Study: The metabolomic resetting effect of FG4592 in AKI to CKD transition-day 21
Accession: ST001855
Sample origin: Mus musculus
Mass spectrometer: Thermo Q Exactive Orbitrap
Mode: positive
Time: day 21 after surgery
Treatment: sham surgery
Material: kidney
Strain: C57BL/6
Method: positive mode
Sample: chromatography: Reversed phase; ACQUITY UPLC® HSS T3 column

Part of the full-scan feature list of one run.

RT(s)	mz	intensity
86	203.1	5.1e6
86	160.1	4.9e6
86	169.1	4.6e6
86	199.1	4.1e6
86	133.1	3.9e6
86	164.0	2.3e6
86	316.9	1.9e6
86	206.1	1.8e6
86	132.1	1.8e6
86	222.0	1.3e6
86	166.0	1.1e6
86	325.0	9.3e5
86	320.1	7.1e5
86	389.1	4.4e5
86	281.1	3.3e5
88	245.1	5.2e6
88	258.1	2.8e6
88	128.0	1.9e6
88	88.0	1.9e6
88	291.1	1.8e6
88	84.0	1.5e6
88	215.1	1.5e6
88	114.0	1.3e6
88	110.0	1.2e6
88	123.1	9.0e5
88	263.1	8.9e5
88	337.1	4.2e5
88	108.0	4.0e5
88	168.1	3.7e5
88	296.0	2.5e5
89	134.0	4.0e6
89	258.1	3.4e6
89	265.1	1.7e6
89	143.0	1.2e6
89	209.1	1.1e6
89	124.0	1.1e6
89	195.0	4.4e5
89	93.1	3.9e5
89	106.2	3.3e5
90	145.1	4.3e6
